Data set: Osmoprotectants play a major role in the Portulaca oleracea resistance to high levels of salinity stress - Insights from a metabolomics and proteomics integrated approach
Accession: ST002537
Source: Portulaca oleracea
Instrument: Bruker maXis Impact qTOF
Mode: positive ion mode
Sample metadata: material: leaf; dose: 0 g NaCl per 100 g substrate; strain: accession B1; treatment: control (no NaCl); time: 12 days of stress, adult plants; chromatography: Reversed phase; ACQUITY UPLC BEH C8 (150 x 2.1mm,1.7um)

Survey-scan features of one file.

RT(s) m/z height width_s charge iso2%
792 1099.791 7.7e2 8 - -
793 681.495 1.2e3 28 - -
793 781.062 1.0e3 6 - -
793 866.724 9.6e2 12 - -
793 406.331 8.6e2 10 - -
794 951.780 9.9e2 16 - -
794 816.597 9.3e2 3 - -
794 1129.317 1.1e3 7 - -
795 868.123 1.0e3 11 - -
795 751.539 9.2e2 18 - -
796 428.801 1.2e3 3 - -
796 297.878 1.1e3 5 - -
796 681.640 1.0e3 8 - -
796 409.382 8.9e2 3 - -
797 685.592 1.3e3 57 - -
797 297.243 1.1e3 13 - -
797 661.817 1.0e3 9 - -
797 424.897 9.8e2 12 - -
797 1071.269 8.1e2 11 - -
797 867.623 1.2e3 35 - -
797 1038.887 1.1e3 27 - -
797 642.470 8.0e2 7 3 -
798 797.917 1.1e3 25 - -
798 788.584 8.6e2 7 - -
798 702.569 1.3e3 55 - -
798 933.012 8.5e2 2 - -
798 507.516 8.4e2 10 - -
798 695.657 7.8e2 5 - -
799 662.150 1.2e3 7 - -
799 368.426 8.0e2 6 - -
799 810.082 9.6e2 7 - -
800 438.380 9.4e2 20 - -
800 397.272 9.7e2 17 - -
801 758.886 1.1e3 11 - -
801 739.876 1.1e3 3 - -
801 681.640 8.4e2 7 - -
802 781.060 8.0e2 6 - -
802 787.582 1.0e3 11 - -
802 308.194 9.5e2 21 - -
802 693.497 8.0e2 3 - -
803 984.714 9.0e2 4 - -
804 758.553 1.2e3 10 - -
804 797.917 7.9e2 8 - -
804 1013.774 1.0e3 21 - -
804 836.612 7.8e2 5 - -
805 486.308 1.1e3 10 - -
805 522.599 9.6e2 12 - -
805 700.612 9.5e2 6 - -
805 362.927 1.7e3 13 - -
805 713.566 8.9e2 4 - -
806 994.854 1.2e3 70 - -
806 523.865 1.1e3 70 - -
806 1039.892 1.1e3 26 - -
807 695.656 1.1e3 8 - -
807 550.630 9.3e2 8 - -
807 378.901 7.9e2 7 - -
808 838.602 9.8e2 38 - -
808 739.206 9.1e2 20 - -
808 388.256 9.0e2 13 - -
808 300.932 8.3e2 8 - -
808 998.803 7.8e2 6 - -
809 664.465 8.8e2 9 - -
809 933.345 8.8e2 10 - -
809 430.914 1.0e3 4 - -
809 925.664 1.0e3 28 - -
810 424.897 1.2e3 25 - -
810 797.582 9.6e2 58 - -
810 722.519 9.7e2 6 - -
811 367.114 1.0e3 14 - -
811 895.748 1.0e3 8 - -
812 1071.272 9.3e2 8 - -
812 778.568 7.6e2 4 - -
813 916.677 1.3e3 12 - -
813 1100.798 8.1e2 5 - -
813 700.609 1.1e3 4 - -
814 719.857 1.5e3 50 - -
814 482.407 1.1e3 50 - -
814 1042.249 1.0e3 23 - -
814 781.061 9.2e2 8 - -
814 623.031 7.6e2 7 - -
814 306.895 1.2e3 59 - -
815 983.708 9.8e2 11 - -
815 893.985 9.3e2 5 - -
815 395.367 9.6e2 4 - -
815 654.333 9.4e2 17 - -
815 438.381 8.0e2 19 - -
816 778.234 1.1e3 54 - -
816 378.901 7.7e2 5 - -
816 1013.229 8.5e2 13 - -
816 722.517 7.9e2 2 - -
817 955.186 9.3e2 36 - -
817 1521.976 8.8e2 60 - -
817 433.333 8.8e2 11 - -
817 926.667 8.2e2 8 - -
817 896.646 8.2e2 8 - -
818 777.901 9.0e2 25 - -
818 538.447 7.9e2 11 - -
818 836.276 1.3e3 10 - -
818 874.970 1.2e3 10 - -
818 575.505 1.0e3 13 - -
818 895.756 9.2e2 6 - -
819 300.896 1.2e3 21 - -
819 296.332 1.3e3 9 - -
819 809.579 1.0e3 10 - -
819 299.260 8.7e2 11 - -
820 954.687 1.1e3 22 - -
820 533.531 9.0e2 21 - -
820 703.546 1.2e3 14 - -
820 367.114 1.1e3 17 - -
820 664.466 1.0e3 94 - -
820 700.512 8.6e2 6 - -
821 344.229 1.2e3 24 - -
821 353.268 1.0e3 29 - -
821 933.012 8.6e2 2 - -
821 875.304 7.8e2 6 - -
822 720.525 1.5e3 15 - -
822 700.602 9.6e2 11 - -
822 360.324 9.0e2 9 - -
823 722.519 8.7e2 10 - -
824 571.390 7.6e2 6 - -
824 505.855 1.1e3 61 - -
824 507.516 8.1e2 7 - -
825 956.868 1.3e3 45 - -
825 1013.230 1.0e3 21 - -
825 752.041 9.9e2 9 - -
825 550.630 9.5e2 21 - -
825 758.556 8.4e2 7 - -
826 304.897 1.2e3 146 - -
826 977.797 1.0e3 41 - -
826 695.657 8.2e2 11 - -
826 308.194 8.2e2 5 - -
826 914.003 7.8e2 9 - -
826 997.800 7.7e2 11 - -
826 368.426 8.0e2 4 - -
827 839.103 1.1e3 22 - -
827 378.901 8.6e2 18 - -
827 957.870 1.2e3 25 - -
827 854.726 8.9e2 9 - -
827 313.274 8.3e2 4 - -
827 642.804 8.2e2 4 - -
828 599.518 1.2e3 14 - -
828 816.596 9.3e2 12 - -
828 681.495 1.3e3 36 - -
828 700.608 8.6e2 7 - -
828 700.512 8.4e2 8 3 -
828 836.277 8.0e2 3 - -
828 1041.748 7.7e2 3 - -
828 978.800 7.7e2 7 - -
829 816.930 1.1e3 73 - -
829 583.544 1.1e3 14 - -
830 758.222 8.2e2 5 - -
830 1013.732 7.6e2 4 - -
831 797.914 7.7e2 3 - -
832 897.144 9.3e2 27 - -
832 361.028 8.9e2 13 - -
832 836.275 7.6e2 3 - -
833 393.298 1.5e3 78 - -
833 797.247 1.2e3 3 - -
833 751.539 1.1e3 16 - -
833 623.031 9.5e2 4 - -
833 1041.749 9.0e2 5 - -
833 817.264 8.5e2 10 - -
833 720.193 8.4e2 8 - -
834 424.898 7.8e2 6 - -
834 838.602 1.1e3 33 - -
834 741.598 1.0e3 12 - -
834 855.960 9.8e2 13 - -
834 868.124 9.2e2 18 - -
835 468.391 1.0e3 27 - -
835 388.256 9.7e2 25 - -
835 781.062 8.5e2 5 - -
836 297.243 1.0e3 21 - -
836 842.725 8.1e2 9 - -
836 1129.314 7.6e2 5 - -
836 290.185 1.2e3 7 - -
836 700.846 1.0e3 33 - -
837 489.808 1.2e3 12 - -
837 523.865 1.2e3 15 - -
837 491.840 1.1e3 24 - -
837 867.623 1.0e3 33 - -
837 522.599 8.6e2 20 - -
837 720.527 8.4e2 9 - -
837 507.515 8.1e2 11 - -
838 758.552 1.2e3 10 - -
839 503.482 1.0e3 7 - -
839 642.804 8.4e2 8 - -
840 813.660 1.3e3 12 - -
840 1012.728 9.4e2 7 - -
840 300.930 8.8e2 9 - -
840 684.205 8.0e2 4 - -
841 369.353 1.2e3 19 - -
841 371.230 9.2e2 10 - -
841 833.587 9.0e2 6 - -
841 720.193 1.1e3 2 - -
841 874.973 8.9e2 9 - -
841 834.594 7.8e2 4 - -
842 498.527 1.3e3 17 - -
842 777.900 8.1e2 15 3 -
842 797.917 1.1e3 20 - -
842 781.062 9.4e2 4 - -
843 339.347 1.5e3 38 - -
843 345.134 1.4e3 33 - -
843 817.608 9.8e2 12 - -
843 361.029 9.2e2 26 - -
844 897.148 1.6e3 5 - -
844 630.584 9.2e2 7 - -
844 720.527 9.0e2 5 - -
844 984.209 8.4e2 25 - -
844 397.383 8.3e2 3 - -
845 758.223 8.1e2 7 - -
845 675.552 7.6e2 6 - -
846 758.887 1.3e3 43 - -
846 739.875 1.2e3 13 - -
846 722.519 1.1e3 9 - -
846 681.494 1.1e3 13 - -
846 777.900 8.1e2 15 - -
846 509.851 9.9e2 43 - -
846 719.856 8.9e2 9 - -
847 809.581 1.1e3 27 - -
847 522.599 9.8e2 8 - -
847 623.034 7.6e2 9 - -
847 353.268 1.1e3 21 - -
847 855.624 9.4e2 6 - -
847 654.621 9.1e2 12 - -
847 1012.725 7.8e2 6 - -
848 423.401 9.2e2 3 - -
848 300.931 7.6e2 7 - -
848 526.433 9.4e2 16 - -
849 397.271 9.1e2 8 - -
849 1099.797 9.1e2 4 2 -
849 315.157 8.3e2 8 - -
849 955.188 9.2e2 20 - -
849 741.594 8.3e2 5 - -
850 424.898 9.4e2 25 - -
850 780.560 1.1e3 142 2 -
850 378.903 9.1e2 12 - -
850 693.497 8.9e2 2 - -
850 720.193 8.1e2 26 - -
852 461.364 1.2e3 97 - -
852 751.539 7.9e2 10 - -
852 836.612 7.7e2 5 - -
853 816.930 1.2e3 10 - -
853 300.896 1.2e3 57 - -
853 777.900 1.0e3 10 - -
853 700.513 7.9e2 14 - -
853 430.915 7.9e2 5 - -
853 486.309 9.4e2 8 - -
854 719.859 9.4e2 4 - -
854 299.259 9.4e2 9 - -
854 926.667 8.6e2 4 - -
854 571.390 8.1e2 4 - -
855 482.406 1.2e3 12 - -
855 433.333 1.1e3 29 - -
855 468.392 1.0e3 11 - -
855 874.971 1.0e3 8 - -
855 896.645 9.2e2 35 - -
855 297.244 1.1e3 14 - -
855 661.816 9.0e2 6 3 -
856 926.165 1.1e3 8 - -
856 438.380 8.9e2 6 - -
856 1071.272 7.8e2 7 - -
857 797.248 1.1e3 5 - -
857 371.102 8.7e2 14 - -
857 868.124 8.6e2 14 - -
857 925.666 1.0e3 28 - -
857 513.843 8.4e2 3 - -
858 751.538 9.8e2 6 - -
859 523.866 8.5e2 10 - -
859 797.582 1.1e3 13 - -
859 722.517 8.0e2 6 - -
860 739.539 1.1e3 5 - -
860 1042.250 9.4e2 5 - -
860 1099.794 7.8e2 5 - -
860 479.241 7.8e2 10 - -
860 299.260 7.7e2 4 - -
860 681.163 1.1e3 4 - -
860 809.581 8.2e2 9 - -
861 836.612 9.0e2 3 - -
861 400.416 7.6e2 11 - -
861 549.408 1.3e3 60 - -
861 778.234 1.0e3 11 - -
862 410.388 8.9e2 7 - -
862 925.664 9.1e2 17 2 -
863 1029.767 1.0e3 30 - -
863 739.204 8.8e2 4 - -
863 344.228 8.0e2 11 - -
864 507.515 8.5e2 20 - -
865 871.750 1.4e3 14 - -
866 495.834 7.6e2 3 - -
867 430.913 9.1e2 9 - -
867 816.929 1.0e3 14 - -
868 1013.797 1.2e3 24 1 77
868 954.688 9.5e2 20 - -
869 758.224 9.4e2 7 3 -
870 1030.773 1.0e3 7 - -
870 523.865 9.6e2 7 - -
870 810.081 9.6e2 8 - -
870 752.040 8.9e2 14 - -
870 491.840 8.7e2 4 - -
870 896.644 8.4e2 15 - -
870 855.958 8.8e2 4 - -
870 739.205 8.1e2 3 - -
871 444.377 1.5e3 20 - -
871 393.298 1.5e3 81 - -
871 719.858 1.2e3 17 - -
871 1013.228 8.6e2 13 - -
871 955.189 9.5e2 16 - -
872 505.855 8.5e2 22 - -
872 438.382 8.3e2 10 - -
872 399.391 9.2e2 9 - -
873 468.392 8.9e2 15 - -
873 410.387 8.3e2 13 - -
873 962.918 7.8e2 4 - -
873 739.541 9.7e2 7 - -
873 360.324 9.0e2 3 - -
874 875.304 1.0e3 5 - -
874 353.267 8.6e2 11 - -
875 1010.849 9.9e2 42 - -
875 838.603 8.8e2 7 - -
876 587.360 1.3e3 199 - -
876 810.081 7.8e2 6 - -
876 445.379 7.8e2 18 - -
877 720.194 1.1e3 6 - -
877 781.062 9.4e2 22 - -
877 901.722 1.4e3 15 - -
877 367.114 1.2e3 48 - -
878 855.960 8.4e2 4 - -
878 777.901 8.3e2 17 - -
878 778.570 7.8e2 5 - -
878 739.204 1.0e3 15 - -
878 722.519 9.2e2 13 - -
878 297.243 8.6e2 12 - -
878 1012.724 7.6e2 3 - -
878 1071.274 7.6e2 7 - -
879 897.145 8.4e2 19 - -
879 874.971 9.0e2 9 - -
879 433.333 8.9e2 16 - -
879 359.318 8.1e2 8 - -
880 531.853 1.3e3 3 - -
880 453.786 1.3e3 3 - -
880 297.880 1.0e3 4 - -
880 661.816 7.6e2 2 3 -
880 491.840 1.1e3 36 - -
880 838.602 1.1e3 47 2 -
880 855.626 9.5e2 9 - -
880 360.324 9.0e2 2 - -
881 758.223 8.7e2 5 - -
881 489.808 1.3e3 9 - -
881 880.836 8.3e2 20 - -
882 549.408 1.4e3 218 - -
882 758.888 1.2e3 28 - -
882 361.029 9.7e2 15 - -
882 867.623 8.6e2 14 - -
883 913.668 8.0e2 19 - -
883 468.392 8.4e2 3 - -
883 522.600 8.0e2 15 - -
884 856.742 9.9e2 10 - -
884 720.193 8.9e2 3 - -
884 344.229 8.2e2 14 - -
884 739.540 1.1e3 34 - -
884 700.510 7.8e2 9 3 -
885 894.319 9.6e2 5 - -
885 897.149 9.7e2 6 - -
885 836.275 8.3e2 5 - -
886 718.587 1.2e3 30 - -
886 297.244 8.0e2 4 - -
886 306.895 1.0e3 50 - -
887 353.268 7.9e2 6 - -
887 645.602 1.1e3 14 - -
888 1521.977 8.1e2 12 - -
888 925.667 9.0e2 16 - -
888 875.306 7.7e2 3 - -
889 928.784 1.3e3 17 - -
889 781.061 8.8e2 5 - -
889 433.333 8.5e2 6 - -
889 523.866 9.0e2 19 - -
889 723.022 8.5e2 4 - -
889 1041.754 8.2e2 6 - -
890 1003.811 9.7e2 24 - -
890 344.229 9.2e2 31 - -
890 360.325 9.0e2 3 - -
890 665.530 8.0e2 5 - -
890 758.225 1.3e3 5 - -
891 911.807 1.1e3 43 - -
892 482.408 9.6e2 12 - -
892 297.243 8.5e2 7 - -
893 719.857 9.9e2 7 - -
893 1071.271 8.2e2 13 - -
893 897.648 7.8e2 4 - -
893 470.334 1.1e3 59 - -
893 523.866 9.0e2 5 - -
893 642.803 8.0e2 4 - -
894 908.860 1.1e3 31 - -
894 509.532 7.6e2 3 - -
895 983.886 1.2e3 32 - -
895 894.652 9.5e2 4 - -
895 778.235 9.0e2 16 - -
895 397.273 7.8e2 8 - -
895 797.248 7.8e2 3 - -
896 818.727 9.6e2 11 - -
